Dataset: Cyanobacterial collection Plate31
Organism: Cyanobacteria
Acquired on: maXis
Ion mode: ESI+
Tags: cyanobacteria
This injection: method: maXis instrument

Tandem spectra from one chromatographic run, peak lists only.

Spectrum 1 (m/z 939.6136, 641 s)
high, 25-100%: 937.567, 534.400, 661.401, 535.403, 936.646, 183.121, 476.318, 463.289, 792.780, 223.149, 297.253, 645.503, 553.345, 662.413

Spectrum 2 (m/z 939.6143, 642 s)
high, 25-100%: 937.580, 661.408, 534.414, 535.410, 226.948, 185.116, 229.078, 137.105, 459.284, 199.102, 651.172, 708.155, 235.078, 458.154

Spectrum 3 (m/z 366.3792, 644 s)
high, 25-100%: 284.293, 130.159, 252.876, 198.185, 356.954, 127.048, 336.880, 156.146, 261.789, 140.184, 318.235, 199.176, 226.218, 248.013

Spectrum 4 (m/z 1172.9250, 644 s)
high, 25-100%: 534.411, 535.415 | mid, 5-25%: 661.477, 663.488, 662.481, 536.415 | low, 0-5%: 537.415

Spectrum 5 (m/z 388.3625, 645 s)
high, 25-100%: 190.094, 225.167, 230.804, 368.342, 264.280, 289.892, 63.053, 184.890, 222.998, 386.169, 206.980, 386.850, 225.881

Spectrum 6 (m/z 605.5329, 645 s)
high, 25-100%: 534.413, 535.412, 318.239, 296.258, 446.358 | mid, 5-25%: 532.430, 447.362, 536.417, 533.440, 182.081, 319.242, 603.429, 530.421, 209.188

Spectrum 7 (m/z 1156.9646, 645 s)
high, 25-100%: 534.412, 535.413 | mid, 5-25%: 536.415, 641.244, 644.500, 644.465, 643.234, 645.484, 642.232

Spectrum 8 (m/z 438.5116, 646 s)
high, 25-100%: 371.159, 383.261, 436.737, 242.284, 191.177, 436.325, 259.889, 179.805, 253.892, 336.255, 436.409, 381.343

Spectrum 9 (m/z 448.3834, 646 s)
high, 25-100%: 318.244, 319.248, 158.971, 165.095, 433.387, 445.347, 108.103, 177.098, 379.274, 180.173, 370.048, 377.269, 170.082, 181.107

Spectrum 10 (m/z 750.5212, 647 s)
high, 25-100%: 709.377, 711.377, 710.385, 712.374 | mid, 5-25%: 741.872, 746.737, 389.250, 534.414, 748.559, 192.086, 747.483, 705.555, 611.432, 621.445

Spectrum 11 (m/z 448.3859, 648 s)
high, 25-100%: 318.238, 319.243 | mid, 5-25%: 133.099, 226.954, 212.159, 158.962, 181.158, 186.091, 331.352, 373.330, 360.197, 345.812, 390.985, 226.176

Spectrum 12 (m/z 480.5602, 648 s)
high, 25-100%: 124.051, 157.105, 291.267, 135.056, 141.056, 179.176, 299.235, 54.927, 477.354, 344.127, 441.297, 243.294, 220.052, 413.272

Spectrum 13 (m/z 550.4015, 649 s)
high, 25-100%: 548.428, 332.257 | mid, 5-25%: 460.377, 334.234, 333.263, 547.426, 461.374, 461.390, 239.158, 462.390, 273.189, 335.239, 136.080 | low, 0-5%: 481.337

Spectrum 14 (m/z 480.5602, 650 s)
high, 25-100%: 477.316, 115.038, 159.932, 319.228, 428.786, 243.294, 279.222, 193.079, 370.778, 477.372, 478.498, 177.163, 223.133, 303.163

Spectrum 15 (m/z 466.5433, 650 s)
high, 25-100%: 463.361, 283.183, 367.295, 242.234, 379.904, 438.967, 463.481, 373.804, 218.131, 170.122, 200.054, 464.257, 275.889, 336.243

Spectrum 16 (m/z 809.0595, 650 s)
high, 25-100%: 296.258 | mid, 5-25%: 535.426, 772.265, 297.259, 775.542, 797.793, 805.579, 761.269, 371.247, 534.405, 383.298, 742.082, 806.954, 797.754

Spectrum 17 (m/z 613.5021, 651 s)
high, 25-100%: 318.239, 611.467, 610.446, 548.429, 296.259, 460.376, 444.328, 217.115, 297.255, 569.494, 153.992, 306.249, 451.349, 268.276

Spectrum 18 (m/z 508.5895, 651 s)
high, 25-100%: 296.257 | mid, 5-25%: 197.188, 372.156, 506.532, 179.184, 72.897, 226.945, 153.136, 254.283, 466.264, 499.404, 443.287, 505.318, 109.098

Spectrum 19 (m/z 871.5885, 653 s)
high, 25-100%: 448.370, 449.377, 593.267, 226.952 | mid, 5-25%: 594.282, 533.259, 868.597, 534.414, 548.429, 318.246, 592.253, 450.369, 430.909, 534.253

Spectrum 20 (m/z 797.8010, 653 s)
high, 25-100%: 761.578, 761.313, 296.280, 761.861, 761.062, 661.523, 477.320, 793.580, 634.918, 535.455, 588.193, 391.833, 781.599, 757.856

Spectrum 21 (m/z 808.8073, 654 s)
high, 25-100%: 296.282, 534.453, 772.328, 297.290, 414.399 | mid, 5-25%: 187.144, 737.561, 430.939, 226.973, 763.153, 797.597, 418.287, 375.261, 807.048

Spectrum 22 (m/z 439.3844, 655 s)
high, 25-100%: 242.300, 295.058, 392.422, 244.074, 319.037, 280.284, 341.216, 295.175, 168.074, 435.944, 437.380, 226.237, 306.915, 366.297

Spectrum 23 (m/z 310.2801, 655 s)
high, 25-100%: 179.193, 197.203, 293.288, 156.112, 199.847, 198.204, 119.127, 172.139, 137.151, 292.286, 305.738, 196.182, 95.094, 229.111

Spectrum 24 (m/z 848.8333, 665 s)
high, 25-100%: 534.452, 535.459, 549.460, 835.119, 845.137, 840.402 | mid, 5-25%: 834.363, 827.607, 812.365, 834.867, 182.095, 787.338, 536.459, 812.109

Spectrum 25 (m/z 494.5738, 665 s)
high, 25-100%: 226.969, 492.591, 371.374, 363.822, 289.269, 362.957, 373.121, 457.364, 183.187, 245.903, 245.307, 158.979, 243.260, 218.089

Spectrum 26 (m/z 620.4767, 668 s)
high, 25-100%: 318.265, 296.283, 618.489, 617.468, 341.228, 530.449 | mid, 5-25%: 267.005, 163.171, 261.193, 336.275, 211.081, 264.727, 514.821, 425.348

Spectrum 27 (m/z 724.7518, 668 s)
high, 25-100%: 605.326, 204.077, 318.272, 685.484, 401.265, 606.330, 721.286, 712.939, 658.484, 517.394, 713.122, 722.505, 334.261, 687.497

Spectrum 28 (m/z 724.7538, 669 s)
high, 25-100%: 605.359, 721.594, 712.979, 229.116, 686.551, 545.347, 685.529, 722.605, 296.310, 334.301, 722.567, 333.282, 430.349, 606.366

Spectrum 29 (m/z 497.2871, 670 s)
high, 25-100%: 226.988, 495.395, 495.516 | mid, 5-25%: 229.004, 197.149, 219.173, 494.764, 430.993, 317.030, 173.147, 234.071, 398.485, 458.306, 149.080

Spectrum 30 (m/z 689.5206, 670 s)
high, 25-100%: 689.522, 687.546, 318.250 | mid, 5-25%: 366.231, 182.079, 394.263, 346.278, 605.277, 686.524, 655.509, 686.468, 589.471, 291.206, 349.230

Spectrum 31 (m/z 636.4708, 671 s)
high, 25-100%: 636.476, 182.083, 633.508, 634.504, 337.261, 336.256, 207.104 | mid, 5-25%: 296.261, 183.085, 222.161, 479.351, 264.163, 367.239, 335.249

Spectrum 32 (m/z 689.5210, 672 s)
high, 25-100%: 605.121, 687.349, 545.111, 366.130, 318.165, 685.333, 686.333, 367.136, 606.122, 573.109 | mid, 5-25%: 394.168, 334.187, 486.111, 685.388

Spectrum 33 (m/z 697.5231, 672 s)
high, 25-100%: 629.366, 630.367 | mid, 5-25%: 631.366, 556.293, 336.167, 530.314, 405.148, 497.707, 332.173 | low, 0-5%: 694.315, 607.113, 671.625

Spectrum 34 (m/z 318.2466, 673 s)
high, 25-100%: 216.013, 184.844, 316.214, 169.071, 252.813, 303.059, 207.898, 316.016, 316.140, 268.809, 155.092

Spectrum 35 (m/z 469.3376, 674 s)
high, 25-100%: 466.482, 467.479 | mid, 5-25%: 296.232, 333.262, 453.915, 116.045, 463.556, 330.142, 215.227, 336.215, 324.270, 412.829, 466.315, 239.110

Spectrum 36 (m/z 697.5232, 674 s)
high, 25-100%: 629.449, 630.454 | mid, 5-25%: 631.458, 530.416, 557.373, 695.374, 556.370, 694.326, 332.220, 530.383, 632.463, 336.211 | low, 0-5%: 694.364, 500.287

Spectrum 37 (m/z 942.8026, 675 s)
high, 25-100%: 629.450, 630.456 | mid, 5-25%: 226.922, 336.214, 350.194, 631.459, 939.539, 515.373, 646.407, 760.949, 924.876, 939.200, 940.534, 390.257

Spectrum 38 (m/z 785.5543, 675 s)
high, 25-100%: 336.209, 783.182, 772.432, 772.178, 656.851, 467.262, 273.136, 782.092, 783.689, 750.166, 337.218, 516.350, 783.472, 491.245

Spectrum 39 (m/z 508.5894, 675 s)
high, 25-100%: 469.274, 506.360, 440.094, 256.263, 296.222, 470.174, 336.217, 234.050, 505.383, 197.129, 224.090, 223.780, 216.110, 490.494

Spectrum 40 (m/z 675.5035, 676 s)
high, 25-100%: 673.379, 318.163, 380.147 | mid, 5-25%: 366.128, 655.367, 600.312, 602.263, 673.297, 332.171, 336.167, 376.192, 671.331, 221.016, 390.128

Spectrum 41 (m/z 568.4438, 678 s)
high, 25-100%: 318.203 | mid, 5-25%: 319.206, 158.946, 566.363, 566.331, 362.885 | low, 0-5%: 506.352, 226.927

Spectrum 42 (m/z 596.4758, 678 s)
high, 25-100%: 318.202 | mid, 5-25%: 319.204, 594.385, 593.400, 373.167, 593.328 | low, 0-5%: 108.076, 593.201, 113.876, 287.165, 593.289, 158.944, 243.101, 226.924

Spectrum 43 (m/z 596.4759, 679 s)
high, 25-100%: 318.204, 319.204 | mid, 5-25%: 320.209, 298.228 | low, 0-5%: 594.387, 96.074, 497.228, 296.223

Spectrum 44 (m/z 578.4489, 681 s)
high, 25-100%: 578.448, 362.275 | mid, 5-25%: 576.472, 296.259, 560.428, 363.271, 318.257, 264.316, 297.267, 133.104, 198.213, 311.114, 280.242, 410.223

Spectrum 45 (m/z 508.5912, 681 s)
high, 25-100%: 508.590 | mid, 5-25%: 226.959, 505.535, 116.056, 421.919, 296.267, 468.378, 319.290, 278.173, 373.180, 470.349, 506.541, 272.756, 243.224

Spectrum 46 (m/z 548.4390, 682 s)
high, 25-100%: 332.217, 460.326, 546.356 | mid, 5-25%: 333.227, 461.324, 350.215, 459.306, 318.194, 243.912, 251.099, 463.333, 223.164, 323.092, 545.308

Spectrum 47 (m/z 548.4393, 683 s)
high, 25-100%: 332.174, 460.261, 546.275 | mid, 5-25%: 461.267, 333.179, 336.163, 239.105, 233.094, 476.302, 318.166, 142.043, 384.349, 107.940, 350.203

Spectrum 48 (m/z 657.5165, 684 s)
high, 25-100%: 655.322, 182.035, 403.144, 318.162, 118.093, 404.153, 320.174, 654.356, 365.174, 528.306, 266.127, 366.138, 655.249, 335.158

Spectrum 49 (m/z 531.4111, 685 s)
high, 25-100%: 531.414, 318.247, 253.110, 191.109, 446.371 | mid, 5-25%: 254.118, 226.958, 447.370, 529.451, 192.112, 528.413, 337.255, 285.230, 239.169

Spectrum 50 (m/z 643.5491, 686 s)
high, 25-100%: 643.552 | mid, 5-25%: 318.248, 336.260 | low, 0-5%: 570.461, 346.278, 332.266, 263.169, 350.241, 374.237, 319.252, 544.482, 320.264, 247.176, 556.448

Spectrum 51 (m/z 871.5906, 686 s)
high, 25-100%: 593.287, 871.589, 562.453, 594.288, 336.258 | mid, 5-25%: 869.685, 533.267, 563.469, 595.290, 592.286, 534.258, 226.964, 868.713, 867.672

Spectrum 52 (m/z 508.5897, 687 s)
high, 25-100%: 508.589 | mid, 5-25%: 434.276, 256.264, 506.571, 330.078, 359.672, 195.057, 100.122, 109.107, 221.148, 338.352, 410.257, 93.083, 443.089

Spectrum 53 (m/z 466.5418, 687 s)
high, 25-100%: 466.540 | mid, 5-25%: 243.250, 464.452, 228.239, 160.969, 321.143, 221.115, 184.010, 224.180, 323.247, 464.275, 463.358, 150.126, 169.184

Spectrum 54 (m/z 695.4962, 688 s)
high, 25-100%: 605.202, 606.210, 545.187, 546.196, 629.447, 573.178 | mid, 5-25%: 692.781, 320.212, 607.211, 574.188, 693.421, 691.439, 684.173, 368.338

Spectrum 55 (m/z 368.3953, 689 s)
high, 25-100%: 368.397 | mid, 5-25%: 312.334, 130.162, 256.269 | low, 0-5%: 131.165, 313.339, 191.804, 316.179, 212.271, 200.205, 166.164, 194.196, 207.817, 121.099

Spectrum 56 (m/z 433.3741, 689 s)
high, 25-100%: 433.372, 390.379, 391.380, 226.956 | mid, 5-25%: 430.412, 191.113, 341.367, 431.273, 336.258, 165.142, 364.216, 157.865, 404.376, 184.932

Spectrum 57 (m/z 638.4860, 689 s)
high, 25-100%: 638.490 | mid, 5-25%: 636.473, 306.250, 568.431, 226.961, 556.438, 635.454, 336.257, 570.463, 636.382, 324.290, 296.263, 312.269, 444.328

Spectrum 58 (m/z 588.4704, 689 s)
high, 25-100%: 588.472 | mid, 5-25%: 324.296, 586.430, 334.239, 325.299, 296.269, 586.512, 500.412, 585.503, 501.423, 572.552, 225.229, 182.045, 235.228

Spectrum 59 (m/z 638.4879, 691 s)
high, 25-100%: 638.478, 621.492, 318.248 | mid, 5-25%: 312.259, 635.471, 362.240, 250.113, 603.486, 619.511, 530.391, 332.275, 636.487, 306.250, 158.080

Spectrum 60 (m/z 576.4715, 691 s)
high, 25-100%: 576.469, 318.246, 474.397 | mid, 5-25%: 319.244, 574.473, 573.449, 475.406, 362.265, 226.957, 179.094, 143.087, 263.185, 228.205, 239.212
